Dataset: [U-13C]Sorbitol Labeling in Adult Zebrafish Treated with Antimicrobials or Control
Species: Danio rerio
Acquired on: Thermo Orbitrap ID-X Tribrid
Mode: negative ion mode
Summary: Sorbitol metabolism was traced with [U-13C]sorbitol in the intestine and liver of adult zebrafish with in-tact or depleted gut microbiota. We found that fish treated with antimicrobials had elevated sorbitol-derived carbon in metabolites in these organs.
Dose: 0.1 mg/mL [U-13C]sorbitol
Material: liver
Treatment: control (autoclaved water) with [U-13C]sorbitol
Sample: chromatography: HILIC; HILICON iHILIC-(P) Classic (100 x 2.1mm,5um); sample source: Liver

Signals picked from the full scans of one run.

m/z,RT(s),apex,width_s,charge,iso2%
505.989,802,1.5e4,8,-,-
157.055,802,4.3e3,4,-,-
426.023,802,3.8e3,7,-,-
112.986,803,1.0e5,6,-,-
158.994,803,2.7e4,2,-,-
312.932,803,4.7e3,11,-,-
156.986,803,3.4e4,3,-,-
130.088,804,5.8e3,3,-,-
543.945,804,3.4e3,9,-,-
450.923,804,6.0e3,8,-,-
180.031,805,5.7e3,8,-,-
114.981,805,5.6e3,6,-,-
174.978,805,4.9e3,15,-,-
158.986,805,4.2e3,4,-,-
159.965,805,3.8e3,10,-,-
352.946,805,4.1e4,11,1,26
506.844,805,1.2e4,8,-,-
256.966,805,9.8e3,11,-,-
348.845,805,6.7e3,8,-,-
446.823,805,6.5e3,8,-,-
296.901,805,3.7e3,11,-,-
87.009,805,3.6e3,6,-,-
508.843,805,3.4e3,9,-,-
296.874,805,3.3e3,8,-,-
222.942,805,3.2e3,6,-,-
314.980,805,3.2e3,10,-,-
78.959,806,1.9e4,2,-,-
212.907,806,1.2e4,11,-,-
256.961,806,7.1e3,4,-,-
103.041,806,6.9e3,3,-,-
174.944,806,6.8e3,9,-,-
354.925,806,6.0e3,7,-,-
255.971,806,5.3e3,10,-,-
160.993,806,4.7e3,15,-,-
290.890,806,4.4e3,4,-,-
134.943,806,3.5e3,7,-,-
562.766,806,8.7e3,8,-,-
308.900,806,8.4e3,8,-,-
175.030,806,7.9e3,18,-,-
274.934,806,6.9e3,8,-,-
286.845,806,3.2e3,3,-,-
408.867,807,6.5e4,9,1,16
464.789,807,3.2e4,8,-,-
184.985,807,1.3e4,9,-,-
132.946,807,7.9e3,5,-,-
201.027,807,5.6e3,6,-,-
101.025,807,4.8e3,5,-,-
353.948,807,4.2e3,8,-,-
159.965,807,3.6e3,6,-,-
143.108,807,3.2e3,5,-,-
142.975,807,2.0e4,15,-,-
159.992,807,1.9e4,9,-,-
428.831,807,9.8e3,7,-,-
308.903,807,4.7e3,6,-,-
526.885,807,4.2e3,10,-,-
97.977,807,4.1e3,12,-,-
157.949,808,8.9e3,8,-,-
117.019,808,7.0e3,4,-,-
352.925,808,6.7e3,8,-,-
602.798,808,5.0e3,7,-,-
131.035,808,4.5e3,2,-,-
151.043,808,4.1e3,12,-,-
176.961,808,9.4e4,15,-,-
78.958,808,2.1e4,2,-,-
256.949,808,1.9e4,4,-,-
119.038,808,1.4e4,21,-,-
184.987,808,6.9e3,9,-,-
466.787,808,6.8e3,7,-,-
162.940,808,5.3e3,8,-,-
255.973,808,4.4e3,5,-,-
158.995,809,4.2e4,4,-,-
370.902,809,3.5e3,9,-,-
564.765,809,3.3e3,5,-,-
426.833,809,8.2e4,9,1,-
256.947,809,2.3e4,11,-,-
274.932,809,1.1e4,10,-,-
213.916,809,9.3e3,10,-,-
88.988,809,7.3e3,6,-,-
564.841,809,5.8e3,10,-,-
143.971,809,4.0e3,8,-,-
175.960,810,7.1e4,15,-,-
217.005,810,1.3e4,8,-,-
294.905,810,5.7e3,6,-,-
112.052,810,4.1e3,5,-,-
214.917,810,8.7e3,10,-,-
174.933,810,5.9e3,8,-,-
490.870,810,4.6e3,10,-,-
202.079,810,4.2e3,19,-,-
171.103,810,3.9e3,5,-,-
138.935,810,3.0e3,10,-,-
98.025,810,3.0e3,13,-,-
87.009,810,6.2e3,16,-,-
94.981,810,5.7e3,8,-,-
174.859,810,5.2e3,16,-,-
410.846,810,4.5e3,9,-,-
348.836,810,4.2e3,7,-,-
257.948,810,3.0e3,9,-,-
73.030,811,6.8e3,11,-,-
180.031,811,5.6e3,4,-,-
149.945,811,4.1e3,8,-,-
248.889,811,4.0e3,9,-,-
117.020,811,3.9e3,7,-,-
129.056,811,3.5e3,5,-,-
87.003,811,3.0e3,3,-,-
141.013,812,9.5e3,3,-,-
68.996,812,7.6e3,4,-,-
114.937,812,7.5e3,6,-,-
128.035,812,5.9e3,5,-,-
113.000,812,5.4e3,8,-,-
115.040,812,5.2e3,4,-,-
98.956,812,4.9e3,5,-,-
162.939,812,4.5e3,14,-,-
116.072,812,4.5e3,14,-,-
332.872,812,4.0e3,10,-,-
294.924,812,3.5e3,4,-,-
450.813,812,3.5e3,6,-,-
278.930,812,2.9e3,9,-,-
392.893,812,1.5e4,12,-,-
73.029,812,1.2e4,18,-,-
256.949,812,1.2e4,10,-,-
336.971,812,1.0e4,12,-,-
173.424,812,9.9e3,12,-,-
296.914,812,8.6e3,8,-,-
194.937,812,5.4e3,9,-,-
75.009,812,5.2e3,2,-,-
372.891,812,3.9e3,11,-,-
111.020,812,3.7e3,10,-,-
120.038,813,1.9e4,12,1,-
99.007,813,1.1e4,2,-,-
310.880,813,7.0e3,11,-,-
212.921,813,5.4e3,6,-,-
146.025,813,4.2e3,29,-,-
310.937,813,4.5e3,3,-,-
212.919,814,9.9e3,6,-,-
178.963,814,4.3e3,6,-,-
410.859,814,2.7e4,9,-,-
272.924,814,2.1e4,9,-,-
448.815,814,1.3e4,9,-,-
128.010,814,3.2e3,21,-,-
238.994,815,3.1e4,11,-,-
75.009,815,6.4e3,7,-,-
76.980,815,3.6e3,4,-,-
216.919,815,3.3e3,4,-,-
316.898,815,7.0e3,9,-,-
174.963,816,8.4e4,12,-,-
128.036,816,3.8e3,4,-,-
238.996,816,1.6e4,13,-,-
130.088,816,6.4e3,3,-,-
196.983,816,3.8e3,9,-,-
174.964,816,3.7e4,13,-,-
432.841,816,9.4e3,9,-,-
294.960,816,5.9e3,9,-,-
156.996,817,2.9e4,3,-,-
278.986,817,7.4e3,9,-,-
102.056,817,3.0e3,10,-,-
123.903,817,7.1e3,4,-,-
196.934,817,6.4e3,3,-,-
158.950,817,4.5e3,9,-,-
174.947,818,7.7e3,3,-,-
173.424,818,7.3e3,3,-,-
127.002,818,5.8e3,5,-,-
142.022,818,4.7e3,13,-,-
283.267,818,3.5e3,7,-,-
240.992,818,3.4e3,12,-,-
376.919,818,1.5e4,9,-,-
174.884,818,5.5e3,10,-,-
116.972,818,5.3e3,4,-,-
88.004,818,4.0e3,2,-,-
121.039,818,3.9e3,16,-,-
174.934,818,3.6e3,6,-,-
262.957,818,3.5e3,4,-,-
134.866,818,3.4e3,10,-,-
514.844,818,3.3e3,9,-,-
78.959,819,1.0e5,3,-,-
320.997,819,1.2e4,9,-,-
174.979,819,4.4e3,6,-,-
278.989,819,4.8e3,4,-,-
224.025,819,4.2e3,9,-,-
174.975,819,3.9e3,14,-,-
127.001,820,1.4e4,10,-,-
116.973,820,5.0e3,4,-,-
258.945,820,3.0e3,4,-,-
232.915,820,2.9e3,7,-,-
106.041,820,8.4e3,3,-,-
143.035,820,4.3e3,18,-,-
151.043,820,3.0e3,9,-,-
372.904,821,7.7e4,20,-,-
68.996,821,7.1e3,5,-,-
257.963,821,4.2e3,12,-,-
262.955,821,3.8e3,11,-,-
78.959,821,8.9e4,6,-,-
224.023,821,7.9e3,10,-,-
387.027,821,3.0e3,8,-,-
398.901,821,2.9e3,8,-,-
394.885,822,3.1e4,14,-,-
305.023,822,2.3e4,9,-,-
246.983,822,3.6e3,9,-,-
360.945,822,1.8e4,9,1,-
196.944,822,1.2e4,10,-,-
300.924,822,9.5e3,10,-,-
142.996,822,8.3e3,17,-,-
127.002,822,6.4e3,2,-,-
181.009,823,3.1e4,11,-,-
263.012,823,9.6e3,6,-,-
382.927,823,4.3e3,10,-,-
345.016,823,3.5e3,4,-,-
116.928,823,3.4e3,8,-,-
442.948,823,3.3e3,6,-,-
174.952,823,4.3e4,3,-,-
175.961,823,1.2e4,6,-,-
196.934,823,8.7e3,3,-,-
73.030,823,7.5e3,7,-,-
146.966,823,6.7e3,11,-,-
198.945,823,3.5e3,14,-,-
416.867,824,1.2e4,14,-,-
263.015,824,6.0e3,9,-,-
292.927,824,3.7e3,11,-,-
246.981,824,6.6e3,9,-,-
143.991,824,3.5e3,8,-,-
196.945,825,1.0e4,12,-,-
114.937,825,5.6e3,2,-,-
300.926,825,4.9e3,3,-,-
127.002,826,3.6e3,7,-,-
498.871,827,3.8e3,14,-,-
141.013,827,1.2e4,3,-,-
141.031,827,4.1e3,11,-,-
78.959,828,4.3e4,5,-,-
305.069,828,3.3e3,10,-,-
196.945,829,5.8e3,13,-,-
159.115,830,3.3e3,11,-,-
159.114,832,6.1e3,12,-,-
78.959,832,4.7e4,3,-,-
78.959,832,1.2e4,3,-,-
73.030,833,3.6e3,6,-,-
83.026,834,5.0e3,4,-,-
174.972,834,4.5e3,4,-,-
174.977,834,3.5e3,6,-,-
352.925,834,3.3e3,40,-,-
157.125,835,2.9e3,11,-,-
114.937,836,6.5e3,7,-,-
125.899,836,4.5e3,11,-,-
118.993,836,3.3e3,3,-,-
174.952,836,3.0e4,4,-,-
293.178,836,4.0e3,5,-,-
154.966,836,3.9e3,11,-,-
255.235,837,7.3e3,12,-,-
120.038,837,5.7e3,6,-,-
78.959,838,6.6e4,8,-,-
174.945,838,4.7e3,5,-,-
174.884,838,3.5e3,12,-,-
201.027,839,4.8e3,10,-,-
174.970,839,4.4e3,5,-,-
82.041,839,4.0e3,18,-,-
141.024,839,3.7e3,8,-,-
166.975,839,6.8e3,7,-,-
117.020,839,4.6e3,3,-,-
87.009,841,3.2e3,7,-,-
157.125,841,2.9e3,8,-,-
101.025,841,5.2e3,9,1,-
116.072,844,5.4e3,14,-,-
89.025,845,9.8e4,3,-,-
202.079,845,2.6e4,3,-,-
174.948,845,7.7e3,4,-,-
132.868,845,5.0e3,39,-,-
134.866,845,3.0e3,19,-,-
173.424,845,3.0e3,6,-,-
112.988,846,7.3e3,15,-,-
174.991,846,3.1e3,22,-,-
87.009,847,3.2e3,5,-,-
111.020,848,3.3e3,13,-,-
89.025,849,9.2e4,2,-,-
174.952,849,3.3e4,4,-,-
141.014,849,6.0e3,4,-,-
96.961,850,2.8e3,4,-,-
125.900,851,3.6e4,21,-,-
174.934,852,2.9e3,3,-,-
120.038,853,1.1e4,16,-,-
174.967,853,8.9e3,10,-,-
174.946,853,6.8e3,4,-,-
156.950,853,5.2e3,60,-,-
174.969,853,5.0e3,34,-,-
78.959,854,5.5e4,10,-,-
112.052,854,4.1e3,12,-,-
128.036,854,3.0e3,5,-,-
526.885,854,1.4e4,213,-,-
442.018,854,3.0e3,8,-,-
174.952,855,2.7e4,8,-,-
68.996,855,3.2e4,17,-,-
75.009,856,4.8e3,5,-,-
174.999,857,2.9e3,2,-,-
173.423,858,3.0e3,9,-,-
112.988,859,7.2e3,15,-,-
174.946,859,3.0e3,4,-,-
275.017,860,9.5e3,9,1,-
182.989,861,9.8e4,30,-,-
174.952,861,2.6e4,4,-,-
174.949,861,5.3e3,7,-,-
256.949,861,4.7e3,20,-,-
127.898,861,3.2e3,22,-,-
173.424,861,3.1e3,17,-,-
125.900,862,3.3e4,8,-,-
116.935,863,5.2e3,3,-,-
283.266,863,3.3e3,14,-,-
101.025,863,4.5e3,3,-,-
202.026,863,4.3e3,8,-,-
174.884,863,3.1e3,13,-,-
78.959,864,5.3e4,9,-,-
174.965,866,8.4e3,8,-,-
151.043,866,2.8e3,19,-,-
89.025,866,1.1e5,2,-,-
192.023,866,5.8e3,10,-,-
143.036,866,2.9e3,8,-,-
117.020,867,3.3e3,5,-,-
112.999,867,8.5e3,60,-,-
117.019,867,7.2e3,21,-,-
125.900,868,3.3e4,7,-,-
96.960,868,2.8e3,4,-,-
111.009,869,4.3e3,10,-,-
124.041,869,3.3e3,2,-,-
142.020,870,2.2e4,16,-,-
157.124,870,4.0e3,20,-,-
112.052,870,4.0e3,10,-,-
182.989,870,1.0e5,8,-,-
174.952,871,2.6e4,10,-,-
88.041,871,3.0e3,8,-,-
141.014,872,4.7e3,4,-,-
121.031,872,3.9e3,22,-,-
99.007,873,5.0e3,5,-,-
89.025,873,1.1e5,2,-,-
147.947,874,3.0e3,4,-,-
78.959,875,4.4e4,2,-,-
116.072,875,1.1e4,52,-,-
147.030,875,3.4e3,9,-,-
174.883,875,3.0e3,17,-,-
482.962,875,3.9e3,10,-,-
174.945,875,3.1e3,11,-,-
78.959,876,4.8e4,10,-,-
116.935,876,3.8e3,5,-,-
174.947,876,3.6e3,13,-,-
173.423,876,2.9e3,16,-,-
130.087,876,1.8e4,69,-,-
115.041,877,3.1e3,7,-,-
174.952,878,2.3e4,8,-,-
227.201,878,2.9e3,2,-,-
88.041,878,3.6e3,2,-,-
99.007,880,5.7e3,3,-,-
125.900,881,3.0e4,5,-,-
142.020,882,2.1e4,12,-,-
174.950,883,7.0e3,7,-,-
89.025,884,1.0e5,4,-,-
78.959,884,5.8e3,4,-,-
147.030,884,3.4e3,16,-,-
125.900,884,4.1e4,14,-,-
243.011,884,4.9e3,26,-,-
101.025,884,4.9e3,4,-,-
115.041,884,4.3e3,7,-,-
78.959,885,4.4e4,10,-,-
120.039,885,1.1e4,3,-,-
119.038,885,6.5e3,2,-,-
96.970,886,2.8e4,53,-,-
112.052,887,5.4e3,11,-,-
371.538,887,3.2e3,8,2,-
141.014,887,5.0e3,5,-,-
82.041,887,3.0e3,9,-,-
201.027,889,5.6e3,5,-,-
78.959,890,3.2e4,2,-,-
125.900,890,3.5e4,5,-,-
120.038,891,1.3e4,6,-,-
141.012,891,3.0e3,7,-,-
75.009,892,3.8e3,5,-,-
78.959,892,4.4e4,8,-,-
174.952,892,2.2e4,10,-,-
256.961,892,6.0e3,4,-,-
99.007,892,4.8e3,5,-,-
112.052,892,3.5e3,4,-,-
145.098,893,7.0e4,13,-,-
174.966,893,7.4e3,3,-,-
202.026,895,3.3e3,13,-,-
174.992,896,3.0e3,4,-,-
101.025,897,5.0e3,5,-,-
157.124,898,3.6e3,8,-,-
256.949,898,3.3e3,10,-,-
120.038,898,1.3e4,5,1,-
75.009,899,3.6e3,4,-,-
119.037,900,9.6e3,16,-,-
99.008,901,3.0e3,4,-,-
78.959,902,3.9e4,5,-,-
270.103,902,3.4e3,11,-,-
101.061,903,3.2e3,5,-,-
82.041,903,2.9e3,4,-,-
96.970,904,2.7e4,17,-,-
112.052,904,6.6e3,10,-,-
132.868,904,3.8e3,7,-,-
78.959,904,4.1e4,7,-,-
119.037,904,9.7e3,18,-,-
174.966,904,6.0e3,8,-,-
101.025,904,5.5e3,4,-,-
120.038,905,1.7e4,11,-,-
121.031,905,4.4e3,24,-,-
149.944,905,4.2e3,109,-,-
